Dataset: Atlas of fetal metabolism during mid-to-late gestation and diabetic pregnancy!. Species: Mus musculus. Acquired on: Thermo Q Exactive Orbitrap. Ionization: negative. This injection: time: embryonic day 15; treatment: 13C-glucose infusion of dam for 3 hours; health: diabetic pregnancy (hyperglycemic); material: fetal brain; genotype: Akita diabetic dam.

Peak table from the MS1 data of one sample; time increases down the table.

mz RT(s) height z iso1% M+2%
114.957 605 2.5e4 - - -
156.102 605 1.7e4 - - -
144.029 605 1.6e4 - - -
115.049 605 1.5e4 - - -
306.066 608 2.0e5 2 37 -
667.063 608 2.0e5 1 47 56
165.039 608 1.9e5 1 8 -
731.100 608 1.2e5 1 30 14
115.002 608 1.2e5 - - -
254.981 608 7.3e4 - - -
393.078 608 7.2e4 - - -
917.720 608 6.5e4 - - -
649.096 608 6.2e4 1 38 -
333.028 608 6.0e4 2 40 -
569.550 608 5.6e4 2 51 -
318.093 608 5.5e4 - - -
200.985 608 5.2e4 - - -
380.014 608 4.7e4 - - -
822.231 608 4.6e4 1 32 -
928.210 608 4.0e4 - - -
334.026 608 3.9e4 - - -
203.043 608 3.4e4 - - -
152.787 608 3.4e4 - - -
630.117 608 3.0e4 - - -
304.061 608 2.7e4 - - -
88.003 608 1.7e4 - - -
86.023 608 1.6e4 - - -
588.073 612 2.1e5 1 25 -
744.082 612 1.0e5 1 28 -
356.386 612 8.8e4 3 33 -
655.108 612 8.1e4 1 29 -
371.537 612 7.4e4 2 32 -
184.952 612 4.0e4 - - -
205.034 612 2.7e4 - - -
70.348 612 2.6e4 - - -
248.023 612 2.3e4 - - -
747.070 612 1.9e4 - - -
677.089 612 1.5e4 - - -
610.111 615 1.3e5 - - -
175.997 615 8.8e4 - - -
270.938 615 7.8e4 - - -
209.975 615 7.7e4 - - -
287.953 615 6.6e4 - - -
366.926 615 5.2e4 - - -
293.533 615 4.4e4 - - -
267.038 615 4.3e4 - - -
304.552 615 3.8e4 - - -
132.994 615 3.4e4 - - -
554.121 615 2.9e4 - - -
275.087 615 2.5e4 - - -
682.112 615 2.4e4 - - -
184.060 615 2.3e4 - - -
138.986 615 2.3e4 - - -
671.079 615 2.2e4 - - -
269.942 615 1.6e4 - - -
288.949 618 2.2e5 - - -
262.953 618 2.1e5 - - -
186.964 618 7.5e4 - - -
714.242 618 6.9e4 1 32 -
304.078 618 4.5e4 - - -
351.056 618 3.8e4 - - -
281.014 618 3.8e4 - - -
110.968 618 3.6e4 - - -
340.930 618 3.5e4 - - -
88.964 618 3.3e4 - - -
753.081 618 3.0e4 - - -
465.981 618 2.7e4 - - -
289.949 618 2.5e4 - - -
88.978 618 2.2e4 - - -
812.216 618 2.2e4 - - -
829.073 618 1.6e4 - - -
290.946 618 1.6e4 - - -
546.074 618 1.6e4 - - -
223.009 618 1.6e4 - - -
671.118 618 1.5e4 - - -
166.974 621 2.1e5 - - -
247.056 621 1.6e5 - - -
246.061 621 1.6e5 - - -
313.003 621 1.0e5 - - -
365.035 621 1.0e5 - - -
201.135 621 8.2e4 - - -
169.984 621 4.3e4 - - -
390.980 621 4.2e4 - - -
228.920 621 3.9e4 - - -
244.952 621 3.6e4 - - -
359.039 621 3.6e4 - - -
208.937 621 3.1e4 - - -
229.046 621 3.0e4 - - -
312.007 621 2.6e4 - - -
116.981 621 2.5e4 - - -
94.954 621 2.2e4 - - -
773.195 621 1.5e4 - - -
252.914 625 2.6e5 - - -
138.969 625 2.1e5 - - -
348.902 625 1.3e5 - - -
264.942 625 1.2e5 - - -
308.047 625 7.7e4 - - -
401.049 625 7.0e4 - - -
395.087 625 5.5e4 - - -
404.042 625 4.1e4 - - -
96.948 625 4.0e4 - - -
182.928 625 3.5e4 - - -
194.905 625 2.4e4 - - -
134.915 625 2.2e4 - - -
96.962 625 2.1e4 - - -
180.942 625 1.9e4 - - -
339.026 625 1.7e4 - - -
296.921 625 1.7e4 - - -
236.911 625 1.5e4 - - -
118.941 628 2.4e5 - - -
196.922 628 2.2e5 - - -
216.918 628 8.5e4 - - -
158.933 628 6.9e4 - - -
272.921 628 5.9e4 - - -
271.924 628 5.7e4 - - -
272.914 628 5.0e4 - - -
96.933 628 4.8e4 - - -
254.990 628 4.7e4 - - -
96.984 628 4.4e4 - - -
97.958 628 4.3e4 - - -
254.903 628 3.9e4 - - -
238.900 628 3.3e4 - - -
306.997 628 3.2e4 - - -
152.916 628 3.0e4 - - -
238.891 628 2.4e4 - - -
136.951 628 2.3e4 - - -
96.945 628 1.5e4 - - -
112.010 632 1.2e5 - - -
275.017 632 6.7e4 - - -
336.015 632 3.0e4 - - -
276.020 632 2.2e4 - - -
277.024 632 2.1e4 - - -
273.001 632 2.1e4 - - -
117.054 632 1.8e4 - - -
288.986 635 1.8e5 - - -
183.030 635 1.5e5 - - -
191.090 635 1.2e5 - - -
182.988 635 1.1e5 - - -
289.990 635 9.4e4 - - -
290.993 635 8.9e4 - - -
486.973 635 5.6e4 - - -
192.011 635 4.8e4 - - -
493.944 635 4.6e4 - - -
291.997 635 4.4e4 - - -
586.059 635 3.3e4 - - -
542.927 635 3.1e4 - - -
526.925 635 3.1e4 - - -
265.467 635 2.6e4 - - -
580.934 635 2.4e4 - - -
542.888 635 2.3e4 - - -
445.026 635 2.2e4 - - -
362.050 635 2.2e4 - - -
564.908 635 2.0e4 - - -
507.936 635 1.8e4 - - -
300.949 635 1.7e4 - - -
402.994 638 2.4e5 1 13 -
177.022 638 1.5e5 - - -
373.972 638 1.1e5 - - -
182.934 638 1.1e5 - - -
193.016 638 9.1e4 - - -
86.031 638 6.1e4 - - -
191.054 638 5.8e4 - - -
487.976 638 5.6e4 1 33 -
252.959 638 5.3e4 - - -
526.910 638 4.7e4 1 33 -
240.976 638 4.4e4 - - -
178.025 638 4.3e4 - - -
463.998 638 4.0e4 - - -
111.019 638 3.6e4 - - -
184.931 638 3.4e4 - - -
323.027 638 3.2e4 - - -
290.967 638 3.1e4 - - -
522.940 638 2.6e4 - - -
560.936 638 2.5e4 - - -
158.924 638 2.4e4 - - -
176.935 638 2.2e4 - - -
273.464 638 2.0e4 - - -
89.014 638 2.0e4 - - -
451.950 638 1.7e4 - - -
74.023 638 1.5e4 - - -
372.969 642 2.5e5 - - -
113.014 642 2.5e5 - - -
296.999 642 1.9e5 - - -
131.025 642 1.9e5 - - -
295.996 642 1.7e5 - - -
374.976 642 1.5e5 1 36 21
87.007 642 1.3e5 - - -
212.988 642 1.2e5 - - -
85.028 642 1.1e5 - - -
230.999 642 9.7e4 - - -
293.997 642 9.3e4 - - -
114.017 642 9.3e4 - - -
298.003 642 8.1e4 - - -
132.028 642 7.0e4 - - -
371.973 642 6.4e4 - - -
88.010 642 6.1e4 - - -
214.004 642 6.0e4 - - -
214.995 642 5.5e4 - - -
213.992 642 5.2e4 - - -
232.002 642 4.8e4 - - -
